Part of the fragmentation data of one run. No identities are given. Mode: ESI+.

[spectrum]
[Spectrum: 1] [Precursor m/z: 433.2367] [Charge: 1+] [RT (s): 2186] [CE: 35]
m/z (Th)	I(rel)
227.151	0.02
229.019	0.15
245.182	0.03
247.023	0.57
271.036	0.05
287.043	0.04
289.144	0.04
327.224	0.13
349.197	0.03
367.267	0.26
379.294	0.10
385.225	0.47
397.318	0.29
415.193	1.00

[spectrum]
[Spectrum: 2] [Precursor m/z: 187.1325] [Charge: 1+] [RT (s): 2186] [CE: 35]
m/z (Th)	I(rel)
70.919	0.02
71.969	0.01
80.945	0.01
108.027	0.02
123.150	0.02
124.027	0.03
140.045	0.08
141.996	0.03
146.099	0.03
151.994	0.42
157.099	0.11
158.016	0.78
169.965	1.00

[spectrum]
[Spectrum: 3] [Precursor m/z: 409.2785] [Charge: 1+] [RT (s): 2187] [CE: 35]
m/z (Th)	I(rel)
165.197	0.10
187.038	0.16
188.127	0.21
228.870	0.17
230.277	0.15
301.895	0.08
320.095	0.12
321.313	0.08
326.195	0.08
349.984	0.17
373.987	0.27
375.113	0.09
392.236	1.00
393.238	0.12

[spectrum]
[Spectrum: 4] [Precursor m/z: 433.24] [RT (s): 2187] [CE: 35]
m/z (Th)	I(rel)
229.026	0.08
247.097	0.38
287.094	0.05
289.158	0.06
327.076	0.12
337.095	0.06
349.188	0.05
367.167	0.14
373.117	0.04
378.961	0.05
385.235	0.26
397.261	0.28
415.364	1.00
416.366	0.04

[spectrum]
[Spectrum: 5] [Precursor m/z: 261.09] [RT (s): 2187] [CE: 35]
m/z (Th)	I(rel)
145.080	0.08
188.074	0.39
200.056	0.01
215.188	0.02
216.958	1.00
243.008	0.08

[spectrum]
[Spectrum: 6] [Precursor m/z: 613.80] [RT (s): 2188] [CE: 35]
m/z (Th)	I(rel)
263.072	0.38
386.754	0.10
447.805	0.12
450.065	0.09
482.319	0.30
523.510	0.15
539.143	0.19
541.305	0.10
559.444	0.23
578.159	0.20
584.107	0.21
586.627	0.35
595.350	1.00
596.267	0.11

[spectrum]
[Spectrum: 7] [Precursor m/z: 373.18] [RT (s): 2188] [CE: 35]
m/z (Th)	I(rel)
195.127	0.05
201.037	0.17
203.248	0.05
211.050	0.85
253.190	0.10
283.153	1.00
307.169	0.02
313.269	0.26
325.329	0.03
328.320	0.07
329.187	0.05
337.362	0.05
354.238	0.03
355.292	0.83

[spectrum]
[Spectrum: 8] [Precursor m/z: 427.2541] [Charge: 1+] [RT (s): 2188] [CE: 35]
m/z (Th)	I(rel)
181.008	0.06
199.097	0.03
229.090	0.11
265.704	0.02
268.265	0.01
294.106	0.75
312.155	1.00
409.256	0.03

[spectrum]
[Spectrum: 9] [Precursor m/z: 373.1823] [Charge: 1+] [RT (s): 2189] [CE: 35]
m/z (Th)	I(rel)
178.971	0.02
193.161	0.02
194.991	0.04
201.141	0.14
203.080	0.02
211.118	0.81
253.268	0.08
283.248	1.00
284.109	0.04
313.276	0.26
325.191	0.12
337.392	0.04
343.291	0.03
355.180	0.91

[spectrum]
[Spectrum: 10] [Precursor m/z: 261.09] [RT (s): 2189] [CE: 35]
m/z (Th)	I(rel)
145.033	0.11
188.049	0.31
200.155	0.02
216.984	1.00
243.187	0.04

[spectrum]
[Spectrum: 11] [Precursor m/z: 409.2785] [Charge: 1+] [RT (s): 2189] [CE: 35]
m/z (Th)	I(rel)
188.164	0.08
229.243	0.10
230.140	0.10
248.032	0.20
249.070	0.09
302.133	0.31
315.170	0.12
320.103	0.10
338.264	0.28
356.360	0.12
374.118	0.21
392.122	1.00
393.320	0.10
401.245	0.17

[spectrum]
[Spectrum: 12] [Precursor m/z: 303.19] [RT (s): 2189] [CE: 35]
m/z (Th)	I(rel)
120.005	0.02
134.996	0.02
143.112	0.02
143.939	0.01
160.892	0.03
166.099	0.01
184.114	0.01
257.063	0.04
267.232	0.01
285.164	1.00

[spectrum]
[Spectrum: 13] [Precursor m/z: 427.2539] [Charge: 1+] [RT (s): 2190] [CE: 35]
m/z (Th)	I(rel)
181.079	0.06
199.068	0.03
229.182	0.12
265.816	0.02
283.774	0.01
294.053	0.73
312.086	1.00
409.200	0.04

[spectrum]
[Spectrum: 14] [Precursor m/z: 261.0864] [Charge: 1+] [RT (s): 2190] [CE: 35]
m/z (Th)	I(rel)
145.051	0.10
188.016	0.35
200.098	0.02
215.051	0.02
217.003	1.00
242.988	0.04

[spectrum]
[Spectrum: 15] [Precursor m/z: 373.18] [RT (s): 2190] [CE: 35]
m/z (Th)	I(rel)
179.174	0.02
193.114	0.02
195.061	0.02
201.115	0.10
203.142	0.03
211.156	1.00
212.270	0.02
253.073	0.08
283.187	0.63
313.286	0.18
325.300	0.06
329.285	0.03
355.329	0.68
363.810	0.08

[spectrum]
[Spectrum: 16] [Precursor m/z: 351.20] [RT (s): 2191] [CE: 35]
m/z (Th)	I(rel)
153.185	0.07
171.004	0.23
172.007	0.07
188.858	0.49
189.951	0.57
259.233	0.08
280.173	0.09
289.176	0.06
307.108	0.09
315.922	0.45
333.176	1.00
334.262	0.22
342.048	0.13
342.706	0.08

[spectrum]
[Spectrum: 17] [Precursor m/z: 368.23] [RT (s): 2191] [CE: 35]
m/z (Th)	I(rel)
166.142	0.09
170.895	0.21
189.059	0.10
206.032	0.15
249.077	0.15
266.091	0.16
286.297	0.12
292.182	0.09
297.331	0.14
306.228	0.13
308.118	0.22
320.348	0.09
350.349	1.00
351.179	0.45

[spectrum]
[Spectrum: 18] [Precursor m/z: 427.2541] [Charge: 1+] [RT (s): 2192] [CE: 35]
m/z (Th)	I(rel)
181.091	0.04
199.067	0.04
229.122	0.10
265.992	0.01
283.980	0.01
294.083	0.79
312.060	1.00
330.286	0.01
409.340	0.03

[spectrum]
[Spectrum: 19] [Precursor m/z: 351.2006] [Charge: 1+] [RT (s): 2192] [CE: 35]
m/z (Th)	I(rel)
153.128	0.07
170.966	0.42
188.842	0.68
189.965	0.44
232.103	0.05
260.912	0.05
283.239	0.08
307.194	0.09
307.864	0.05
315.149	0.07
316.203	0.42
333.147	1.00
334.235	0.25
342.299	0.05

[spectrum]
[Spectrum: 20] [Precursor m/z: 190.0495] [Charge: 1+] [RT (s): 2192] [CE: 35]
m/z (Th)	I(rel)
144.076	0.06
171.951	1.00

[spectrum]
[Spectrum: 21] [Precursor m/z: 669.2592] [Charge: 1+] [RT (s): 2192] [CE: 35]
m/z (Th)	I(rel)
329.222	0.06
477.297	0.10
488.796	0.14
489.434	0.08
507.224	0.08
529.606	0.07
551.784	0.12
554.202	0.10
615.456	0.08
627.094	0.08
633.304	0.10
642.601	0.06
651.273	1.00
655.639	0.06

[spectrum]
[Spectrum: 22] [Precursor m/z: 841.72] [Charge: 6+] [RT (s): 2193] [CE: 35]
m/z (Th)	I(rel)
818.421	0.26
823.706	0.23
824.752	0.15
826.575	0.55
829.620	0.24
1890.166	0.81
1922.424	0.38
1949.481	1.00
1950.165	0.12
1952.507	0.21
1972.224	0.19
1986.817	0.54
1989.368	0.22
1994.455	0.43

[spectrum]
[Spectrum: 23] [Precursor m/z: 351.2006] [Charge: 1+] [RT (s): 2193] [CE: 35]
m/z (Th)	I(rel)
144.007	0.07
170.970	0.26
188.947	0.70
190.057	0.48
232.155	0.09
243.093	0.06
261.049	0.06
303.213	0.05
307.200	0.15
315.058	0.07
316.184	0.29
333.074	1.00
334.160	0.26
342.229	0.06

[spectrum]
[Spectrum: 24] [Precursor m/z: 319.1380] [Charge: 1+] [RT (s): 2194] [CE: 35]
m/z (Th)	I(rel)
126.995	0.17
156.969	0.78
172.993	0.05
174.984	0.85
187.167	0.04
218.866	0.05
228.096	0.04
235.141	0.03
241.080	0.12
252.902	0.19
258.957	0.15
265.192	0.17
283.225	0.26
301.203	1.00

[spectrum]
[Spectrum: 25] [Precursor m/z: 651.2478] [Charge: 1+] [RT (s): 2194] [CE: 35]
m/z (Th)	I(rel)
323.831	0.29
441.265	0.21
453.276	0.29
470.907	0.32
487.182	0.32
489.257	1.00
507.425	0.20
520.975	0.22
589.312	0.23
599.855	0.21
615.390	0.71
632.942	1.00
633.636	0.39
641.705	0.26

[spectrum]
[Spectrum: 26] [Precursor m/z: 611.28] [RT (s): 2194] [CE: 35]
m/z (Th)	I(rel)
261.096	0.46
341.254	0.24
350.897	0.97
383.399	0.63
431.523	0.26
449.430	1.00
461.968	0.27
501.359	0.23
520.285	0.26
566.868	0.26
579.101	0.42
592.660	0.37
593.410	0.54
594.622	0.27

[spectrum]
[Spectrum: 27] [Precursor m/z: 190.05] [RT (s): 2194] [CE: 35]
m/z (Th)	I(rel)
144.043	0.04
171.898	1.00
190.050	0.09

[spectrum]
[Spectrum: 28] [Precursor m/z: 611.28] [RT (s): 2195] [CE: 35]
m/z (Th)	I(rel)
253.018	0.10
260.961	0.32
407.125	0.09
430.206	0.11
449.316	0.18
454.358	0.16
463.486	0.11
468.495	0.21
479.346	0.15
491.225	0.11
549.227	0.09
567.294	0.26
593.245	1.00
601.809	0.14

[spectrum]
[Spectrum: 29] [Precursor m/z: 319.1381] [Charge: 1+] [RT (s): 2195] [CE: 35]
m/z (Th)	I(rel)
110.891	0.09
126.960	0.07
156.901	0.60
174.949	0.85
188.130	0.05
237.115	0.07
259.154	0.07
265.049	0.19
273.110	0.10
277.200	0.06
283.144	0.42
299.269	0.10
301.220	1.00
310.196	0.09

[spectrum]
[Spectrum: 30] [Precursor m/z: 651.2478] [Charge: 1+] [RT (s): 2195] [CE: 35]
m/z (Th)	I(rel)
309.115	0.35
405.181	0.27
423.161	0.21
455.100	0.10
489.179	1.00
491.753	0.20
522.106	0.14
589.668	0.16
597.464	0.19
615.298	0.14
624.357	0.18
632.905	0.84
633.539	0.98
639.518	0.27

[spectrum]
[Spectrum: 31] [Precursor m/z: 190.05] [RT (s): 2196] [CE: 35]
m/z (Th)	I(rel)
144.052	0.04
171.919	1.00

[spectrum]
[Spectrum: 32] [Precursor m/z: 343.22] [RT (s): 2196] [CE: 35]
m/z (Th)	I(rel)
206.134	0.16
207.040	0.04
208.208	0.08
224.184	0.02
226.236	0.02
253.097	0.02
259.122	0.02
271.072	0.04
289.111	0.03
290.050	0.02
307.229	0.35
308.255	0.03
325.180	1.00
326.137	0.05

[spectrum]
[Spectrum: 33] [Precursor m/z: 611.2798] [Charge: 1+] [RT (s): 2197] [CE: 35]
m/z (Th)	I(rel)
260.937	0.33
350.898	0.37
365.097	0.24
431.169	0.39
444.110	0.17
491.017	0.18
496.225	0.41
521.548	0.18
523.182	0.16
567.802	0.23
575.306	0.81
592.397	0.69
593.183	1.00
594.500	0.54

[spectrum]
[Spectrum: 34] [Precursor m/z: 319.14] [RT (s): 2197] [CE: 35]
m/z (Th)	I(rel)
126.880	0.11
138.969	0.04
144.936	0.07
156.891	0.81
174.954	0.38
188.049	0.08
243.243	0.06
247.097	0.07
252.774	0.13
264.999	0.27
277.046	0.06
283.185	0.36
290.981	0.05
301.132	1.00

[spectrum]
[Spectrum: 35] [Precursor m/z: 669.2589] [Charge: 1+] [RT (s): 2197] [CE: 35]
m/z (Th)	I(rel)
441.298	0.17
489.687	0.19
508.317	0.34
551.288	0.17
569.762	0.36
579.281	0.11
590.313	0.21
615.253	0.28
625.360	0.44
633.451	0.28
643.773	0.43
650.407	0.36
651.433	1.00
652.563	0.14

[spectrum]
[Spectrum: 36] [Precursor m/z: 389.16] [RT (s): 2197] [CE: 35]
m/z (Th)	I(rel)
200.019	0.26
207.104	0.48
212.155	0.19
227.087	0.46
242.107	0.29
258.314	0.27
270.224	1.00
298.046	0.27
299.214	0.81
325.239	0.43
327.360	0.25
335.130	0.44
370.149	0.68
371.037	0.91

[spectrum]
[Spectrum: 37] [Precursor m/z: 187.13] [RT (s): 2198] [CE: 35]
m/z (Th)	I(rel)
80.937	0.03
96.869	0.01
107.105	0.01
108.988	0.02
123.075	0.05
127.054	0.02
139.051	0.11
150.987	0.50
156.947	0.82
169.066	1.00

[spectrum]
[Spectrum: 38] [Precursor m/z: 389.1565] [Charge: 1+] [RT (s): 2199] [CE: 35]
m/z (Th)	I(rel)
227.144	0.39
259.250	0.07
273.819	0.08
299.180	0.25
326.665	0.09
329.246	0.07
341.368	0.06
343.704	0.12
352.363	0.13
353.152	0.17
371.336	1.00
372.317	0.17
380.091	0.58
380.807	0.05

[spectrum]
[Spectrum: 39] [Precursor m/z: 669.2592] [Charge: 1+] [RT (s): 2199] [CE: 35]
m/z (Th)	I(rel)
229.172	0.25
278.213	0.15
466.040	0.38
476.915	0.09
507.050	0.31
579.163	0.46
616.166	1.00
650.903	0.68
651.514	0.24
656.826	0.37

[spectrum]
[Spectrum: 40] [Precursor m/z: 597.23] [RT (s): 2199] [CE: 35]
m/z (Th)	I(rel)
217.070	0.29
222.209	0.45
261.081	0.89
300.257	0.25
402.404	0.42
405.264	0.22
435.182	0.33
507.219	0.28
551.442	0.41
560.396	0.38
561.400	0.35
579.370	1.00
585.099	0.29
588.464	0.24

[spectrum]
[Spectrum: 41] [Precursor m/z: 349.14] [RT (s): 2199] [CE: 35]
m/z (Th)	I(rel)
215.266	0.01
229.107	0.07
276.214	0.05
283.222	0.01
296.319	0.01
303.241	0.01
313.159	0.05
314.314	0.01
321.295	0.01
331.153	1.00
332.208	0.12

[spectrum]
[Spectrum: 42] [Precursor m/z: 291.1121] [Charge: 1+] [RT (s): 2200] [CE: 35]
m/z (Th)	I(rel)
119.846	0.02
145.933	1.00
162.896	0.02
201.167	0.05
231.165	0.02
243.174	0.02
245.277	0.05
248.299	0.02
254.972	0.03
261.827	0.05
263.069	0.04
273.065	0.17
281.805	0.15
282.821	0.18

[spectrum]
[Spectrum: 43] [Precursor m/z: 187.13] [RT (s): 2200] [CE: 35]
m/z (Th)	I(rel)
80.921	0.03
96.964	0.01
107.058	0.02
109.018	0.02
123.044	0.04
126.881	0.01
138.973	0.09
140.976	0.01
145.938	0.01
151.046	0.49
157.017	0.86
168.976	1.00
170.024	0.01

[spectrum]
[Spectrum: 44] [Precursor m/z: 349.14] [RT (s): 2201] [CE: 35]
m/z (Th)	I(rel)
202.165	0.03
215.169	0.01
229.191	0.09
247.057	0.01
276.216	0.05
283.186	0.01
296.188	0.02
301.332	0.01
303.221	0.01
313.150	0.04
314.190	0.01
331.163	1.00
332.240	0.14

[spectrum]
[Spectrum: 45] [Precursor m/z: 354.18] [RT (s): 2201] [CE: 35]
m/z (Th)	I(rel)
157.031	0.03
174.153	0.01
175.182	0.03
192.143	0.03
224.127	0.08
266.208	0.05
290.188	0.02
294.262	0.02
300.322	0.02
308.164	0.03
317.395	0.02
319.192	1.00
336.162	0.11
336.922	0.04

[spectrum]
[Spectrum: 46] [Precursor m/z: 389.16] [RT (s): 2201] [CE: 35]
m/z (Th)	I(rel)
179.126	0.18
227.186	0.58
247.210	0.19
287.321	0.23
291.258	0.11
294.361	0.09
298.813	0.19
307.923	0.24
331.224	0.10
343.331	0.19
353.305	0.26
361.187	0.16
371.065	1.00
373.272	0.18

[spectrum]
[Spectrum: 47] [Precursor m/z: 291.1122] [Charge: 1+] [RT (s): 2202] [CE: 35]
m/z (Th)	I(rel)
88.100	0.05
113.920	0.01
128.900	0.02
143.061	0.01
145.984	1.00
189.077	0.01
201.099	0.03
211.183	0.01
241.012	0.02
246.828	0.08
255.092	0.02
272.759	0.07
282.156	0.17
282.767	0.01

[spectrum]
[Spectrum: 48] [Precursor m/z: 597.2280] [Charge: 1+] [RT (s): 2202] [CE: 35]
m/z (Th)	I(rel)
188.136	0.25
217.122	0.14
261.053	1.00
272.947	0.15
361.059	0.13
393.318	0.12
435.051	0.12
531.065	0.08
538.578	0.27
542.646	0.13
561.340	0.21
578.686	0.31
579.402	0.48
580.402	0.14

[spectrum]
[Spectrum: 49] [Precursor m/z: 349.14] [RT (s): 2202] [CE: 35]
m/z (Th)	I(rel)
202.150	0.03
215.049	0.01
229.157	0.10
247.289	0.01
258.259	0.02
276.253	0.04
283.337	0.02
296.296	0.02
303.058	0.02
313.251	0.06
314.238	0.02
331.230	1.00
332.178	0.11

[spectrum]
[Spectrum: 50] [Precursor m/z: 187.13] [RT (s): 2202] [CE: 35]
m/z (Th)	I(rel)
70.973	0.02
81.056	0.03
106.957	0.04
109.064	0.02
111.033	0.01
123.076	0.03
126.977	0.04
138.972	0.11
140.919	0.02
145.924	0.02
151.034	0.45
156.944	0.76
168.985	1.00
170.104	0.04

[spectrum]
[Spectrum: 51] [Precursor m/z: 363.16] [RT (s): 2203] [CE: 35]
m/z (Th)	I(rel)
165.135	0.06
183.028	0.24
201.015	0.44
219.005	0.62
222.072	0.06
278.005	0.06
285.149	0.10
290.964	0.11
306.192	0.08
309.197	0.10
327.055	0.33
344.366	0.49
345.180	1.00
353.694	0.14

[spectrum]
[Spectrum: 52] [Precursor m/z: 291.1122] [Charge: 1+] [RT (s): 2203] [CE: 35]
m/z (Th)	I(rel)
129.056	0.03
145.917	1.00
201.032	0.01
210.119	0.01
243.064	0.02
245.171	0.03
247.076	0.07
250.080	0.02
255.049	0.02
270.849	0.02
272.988	0.17
277.699	0.01
282.080	0.04
282.760	0.04

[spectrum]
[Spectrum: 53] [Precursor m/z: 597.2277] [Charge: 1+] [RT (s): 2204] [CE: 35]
m/z (Th)	I(rel)
187.999	0.05
216.936	0.09
261.047	1.00
380.443	0.06
407.373	0.06
450.501	0.08
463.511	0.05
507.752	0.06
513.389	0.11
561.001	0.16
578.267	0.14
579.067	0.11
579.677	0.13
584.730	0.10

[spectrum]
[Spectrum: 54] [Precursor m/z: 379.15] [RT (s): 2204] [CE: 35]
m/z (Th)	I(rel)
144.048	0.01
288.959	0.02
332.738	0.01
333.366	0.02
343.123	0.01
361.183	1.00

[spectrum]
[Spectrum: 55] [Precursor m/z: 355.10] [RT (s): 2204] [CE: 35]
m/z (Th)	I(rel)
145.012	0.03
162.938	1.00
289.181	0.02
308.326	0.01
309.343	0.02
313.784	0.03
320.285	0.05
327.052	0.01
336.135	0.02
337.057	0.07
338.212	0.02
345.913	0.03

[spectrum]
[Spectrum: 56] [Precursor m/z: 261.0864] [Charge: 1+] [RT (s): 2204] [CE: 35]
m/z (Th)	I(rel)
145.080	0.04
146.032	0.04
188.100	0.07
189.109	0.34
201.128	0.04
217.935	1.00
244.115	0.11
245.121	0.01
253.151	0.01

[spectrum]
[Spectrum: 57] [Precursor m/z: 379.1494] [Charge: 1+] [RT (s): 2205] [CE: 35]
m/z (Th)	I(rel)
144.029	0.01
288.983	0.01
333.252	0.02
343.106	0.02
361.145	1.00

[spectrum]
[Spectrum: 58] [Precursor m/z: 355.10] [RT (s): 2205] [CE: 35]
m/z (Th)	I(rel)
145.024	0.03
162.917	1.00
235.075	0.01
264.997	0.01
289.104	0.01
319.076	0.03
320.115	0.05
336.336	0.03
337.083	0.09
346.229	0.02

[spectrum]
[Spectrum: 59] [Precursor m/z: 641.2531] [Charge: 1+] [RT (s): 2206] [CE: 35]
m/z (Th)	I(rel)
188.059	0.16
261.081	1.00
317.280	0.06
327.258	0.07
362.947	0.15
461.214	0.06
477.303	0.07
587.519	0.25
597.210	0.10
605.086	0.13
613.561	0.13
622.474	0.18
623.267	0.43
632.097	0.08

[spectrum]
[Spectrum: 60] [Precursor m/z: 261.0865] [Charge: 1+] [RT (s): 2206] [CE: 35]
m/z (Th)	I(rel)
144.942	0.05
146.074	0.05
188.077	0.08
189.090	0.37
201.028	0.04
206.018	0.01
217.175	0.11
218.010	1.00
243.951	0.06

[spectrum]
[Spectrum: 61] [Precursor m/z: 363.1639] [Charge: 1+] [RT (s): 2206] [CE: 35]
m/z (Th)	I(rel)
165.054	0.09
182.926	0.21
201.007	0.58
219.045	0.70
263.145	0.09
281.094	0.09
282.344	0.08
291.318	0.08
306.176	0.24
309.134	0.13
327.202	0.24
344.420	0.85
345.167	1.00
354.139	0.29

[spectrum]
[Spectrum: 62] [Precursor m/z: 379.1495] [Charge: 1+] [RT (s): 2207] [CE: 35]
m/z (Th)	I(rel)
144.063	0.03
333.078	0.02
361.182	1.00

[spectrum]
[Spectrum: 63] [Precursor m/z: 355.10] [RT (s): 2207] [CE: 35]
m/z (Th)	I(rel)
135.040	0.01
144.969	0.03
162.919	1.00
308.855	0.01
313.841	0.02
319.080	0.03
320.166	0.06
336.022	0.01
337.070	0.08

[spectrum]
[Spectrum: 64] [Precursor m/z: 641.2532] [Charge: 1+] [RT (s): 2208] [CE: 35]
m/z (Th)	I(rel)
217.029	0.10
261.056	1.00
363.069	0.14
395.161	0.05
461.278	0.05
516.504	0.06
572.675	0.07
579.336	0.05
586.582	0.05
587.495	0.07
588.443	0.06
596.774	0.12
598.569	0.05
623.250	0.27

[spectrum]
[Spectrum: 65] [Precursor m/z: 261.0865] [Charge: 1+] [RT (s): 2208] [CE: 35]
m/z (Th)	I(rel)
145.023	0.01
146.022	0.06
187.975	0.09
189.076	0.33
201.010	0.02
216.249	0.02
217.906	1.00
244.094	0.04

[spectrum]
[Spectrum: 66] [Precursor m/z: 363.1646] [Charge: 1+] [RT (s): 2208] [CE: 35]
m/z (Th)	I(rel)
182.970	0.30
200.901	0.49
218.984	0.43
222.132	0.10
251.130	0.06
282.219	0.11
306.164	0.10
307.371	0.07
309.192	0.17
316.315	0.10
317.306	0.09
327.157	0.25
344.315	0.66
345.281	1.00

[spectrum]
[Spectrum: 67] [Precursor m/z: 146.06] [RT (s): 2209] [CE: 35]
m/z (Th)	I(rel)
98.086	0.14
99.990	0.27
103.951	0.19
127.968	1.00

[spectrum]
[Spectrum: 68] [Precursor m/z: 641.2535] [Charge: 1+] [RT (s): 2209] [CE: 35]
m/z (Th)	I(rel)
187.999	0.05
217.093	0.10
261.046	1.00
363.111	0.14
381.143	0.05
478.456	0.04
586.366	0.06
587.237	0.04
596.557	0.09
614.031	0.04
622.421	0.09
623.383	0.28
624.279	0.04
631.524	0.05

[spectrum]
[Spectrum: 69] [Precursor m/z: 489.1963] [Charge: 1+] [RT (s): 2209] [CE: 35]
m/z (Th)	I(rel)
165.017	0.13
183.040	0.25
200.940	0.11
291.181	0.12
309.197	0.50
327.161	1.00
345.073	0.55
381.210	0.06
409.783	0.05
435.112	0.12
453.062	0.37
471.002	0.84
477.126	0.06
479.570	0.16

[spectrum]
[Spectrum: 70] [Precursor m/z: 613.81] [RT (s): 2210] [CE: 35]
m/z (Th)	I(rel)
263.188	0.11
421.292	0.27
434.116	0.16
451.435	0.16
455.252	0.12
486.982	0.12
523.788	0.20
532.070	0.25
541.213	0.27
559.108	0.37
577.406	0.16
595.299	1.00
596.477	0.29
604.872	0.22

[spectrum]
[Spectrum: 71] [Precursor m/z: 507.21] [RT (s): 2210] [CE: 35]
m/z (Th)	I(rel)
302.996	0.06
308.936	0.06
345.003	0.06
375.064	0.10
400.347	0.05
429.296	0.05
446.217	0.05
453.209	0.07
462.387	0.04
463.418	0.06
471.196	0.19
488.433	0.15
489.267	1.00
497.405	0.06

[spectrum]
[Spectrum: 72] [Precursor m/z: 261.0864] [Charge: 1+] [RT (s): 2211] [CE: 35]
m/z (Th)	I(rel)
145.065	0.10
188.043	0.36
200.084	0.02
216.973	1.00

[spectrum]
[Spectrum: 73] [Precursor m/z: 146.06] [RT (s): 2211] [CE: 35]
m/z (Th)	I(rel)
68.946	0.16
116.293	0.11
127.963	1.00

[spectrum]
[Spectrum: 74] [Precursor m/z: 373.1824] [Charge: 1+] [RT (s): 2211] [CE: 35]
m/z (Th)	I(rel)
193.077	0.03
201.084	0.03
203.106	0.03
211.156	0.61
253.168	0.13
283.201	1.00
307.264	0.02
313.199	0.77
337.338	0.03
340.783	0.02
343.329	0.08
355.191	0.96
356.202	0.03
363.679	0.06

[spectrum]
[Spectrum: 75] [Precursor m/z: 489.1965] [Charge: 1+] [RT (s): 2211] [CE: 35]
m/z (Th)	I(rel)
183.038	0.12
200.983	0.07
291.099	0.17
309.225	0.28
327.137	0.65
345.083	0.46
423.253	0.08
435.313	0.10
453.047	0.46
453.733	0.05
470.151	0.07
471.180	1.00
472.145	0.05
479.938	0.05

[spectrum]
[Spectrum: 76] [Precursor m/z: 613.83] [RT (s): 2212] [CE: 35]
m/z (Th)	I(rel)
387.254	0.08
421.070	0.17
422.292	0.09
452.281	0.12
467.234	0.11
494.427	0.09
496.027	0.15
529.355	0.11
537.557	0.08
577.584	0.10
586.858	0.15
595.198	1.00
596.290	0.86
604.826	0.18

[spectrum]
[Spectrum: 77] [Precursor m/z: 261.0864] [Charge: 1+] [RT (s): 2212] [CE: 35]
m/z (Th)	I(rel)
145.084	0.12
188.040	0.34
200.085	0.03
216.947	1.00
242.970	0.01

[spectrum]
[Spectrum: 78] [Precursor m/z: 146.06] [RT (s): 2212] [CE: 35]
m/z (Th)	I(rel)
103.996	0.15
106.981	0.31
127.983	1.00

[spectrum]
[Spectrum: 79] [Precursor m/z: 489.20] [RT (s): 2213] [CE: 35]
m/z (Th)	I(rel)
182.931	0.18
200.880	0.08
268.886	0.05
291.108	0.25
309.038	0.48
327.185	0.81
345.069	0.12
369.089	0.07
399.029	0.06
442.103	0.05
453.259	0.45
471.325	1.00
474.747	0.08
477.026	0.16

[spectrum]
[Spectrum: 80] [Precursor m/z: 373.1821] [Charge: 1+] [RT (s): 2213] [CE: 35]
m/z (Th)	I(rel)
201.029	0.03
203.083	0.05
211.129	0.72
253.107	0.07
269.236	0.02
283.228	1.00
284.220	0.06
313.349	0.72
314.288	0.02
325.257	0.06
337.250	0.08
343.361	0.04
355.241	0.85
356.199	0.06

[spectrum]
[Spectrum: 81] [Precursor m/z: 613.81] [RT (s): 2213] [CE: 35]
m/z (Th)	I(rel)
300.068	0.09
415.208	0.10
420.934	0.19
424.700	0.09
439.263	0.13
452.418	0.25
462.534	0.13
494.198	0.40
524.548	0.17
578.269	0.20
595.382	1.00
596.260	0.62
596.901	0.10
601.516	0.10

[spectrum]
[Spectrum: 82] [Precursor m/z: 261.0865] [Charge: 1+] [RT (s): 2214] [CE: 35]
m/z (Th)	I(rel)
145.016	0.11
188.093	0.40
200.112	0.02
216.982	1.00
243.194	0.01

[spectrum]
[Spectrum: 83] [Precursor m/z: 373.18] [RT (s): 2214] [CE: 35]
m/z (Th)	I(rel)
179.137	0.02
211.117	0.57
253.138	0.14
265.186	0.03
283.273	1.00
295.308	0.02
313.350	0.64
315.865	0.02
325.319	0.02
329.210	0.02
343.340	0.08
355.216	0.98
356.212	0.05
363.928	0.05

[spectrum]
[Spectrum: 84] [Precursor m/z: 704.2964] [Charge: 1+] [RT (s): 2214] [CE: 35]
m/z (Th)	I(rel)
484.116	0.18
489.193	0.36
536.256	0.48
571.574	0.25
585.225	0.17
596.151	0.21
605.275	0.58
620.180	0.22
650.423	0.22
668.665	0.66
677.381	0.32
686.221	1.00
691.923	0.28
694.799	0.18

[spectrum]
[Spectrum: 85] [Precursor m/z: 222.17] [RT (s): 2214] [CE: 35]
m/z (Th)	I(rel)
187.077	0.06
204.784	1.00

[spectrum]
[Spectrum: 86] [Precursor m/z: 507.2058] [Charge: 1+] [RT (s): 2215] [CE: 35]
m/z (Th)	I(rel)
146.081	0.15
182.941	0.10
291.147	0.12
327.343	0.17
345.258	0.13
394.958	0.09
409.489	0.13
454.546	0.19
466.920	0.13
471.474	0.26
489.066	1.00
490.181	0.20
497.967	0.21
500.588	0.42

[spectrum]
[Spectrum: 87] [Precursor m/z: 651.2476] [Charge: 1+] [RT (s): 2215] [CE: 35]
m/z (Th)	I(rel)
309.134	0.37
453.297	0.19
471.180	0.26
478.292	0.10
488.655	0.25
489.317	0.56
590.659	0.13
592.257	0.10
605.510	0.10
615.269	0.31
623.281	0.11
633.165	1.00
633.975	0.14
641.836	0.16

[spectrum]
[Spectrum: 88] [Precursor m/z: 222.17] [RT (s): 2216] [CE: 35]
m/z (Th)	I(rel)
186.953	0.07
194.110	0.01
204.971	1.00

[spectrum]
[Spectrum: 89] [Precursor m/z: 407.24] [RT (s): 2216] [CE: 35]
m/z (Th)	I(rel)
245.194	0.01
291.964	0.01
317.186	0.03
323.207	0.37
346.985	0.01
353.281	0.03
371.283	0.44
389.179	1.00
390.148	0.01
398.462	0.02

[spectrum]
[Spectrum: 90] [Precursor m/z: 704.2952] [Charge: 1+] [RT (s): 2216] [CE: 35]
m/z (Th)	I(rel)
489.196	0.20
496.478	0.15
552.398	0.13
614.240	0.56
621.833	0.25
649.528	0.13
650.449	0.72
651.310	0.63
668.223	0.42
668.896	0.31
685.354	0.21
686.410	1.00
689.269	0.28
692.907	0.15

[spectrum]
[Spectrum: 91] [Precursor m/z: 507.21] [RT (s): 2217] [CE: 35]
m/z (Th)	I(rel)
254.981	0.05
309.283	0.13
327.185	0.07
342.779	0.05
345.270	0.06
381.031	0.05
398.705	0.03
417.317	0.07
429.456	0.04
453.245	0.10
471.212	0.29
476.230	0.03
489.157	1.00
498.022	0.12

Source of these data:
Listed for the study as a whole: food metagenome, blank sample
Mass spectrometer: LTQ-FT (Thermo Fisher Scientific)
Run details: food: Honey; organism: food metagenome
Dataset: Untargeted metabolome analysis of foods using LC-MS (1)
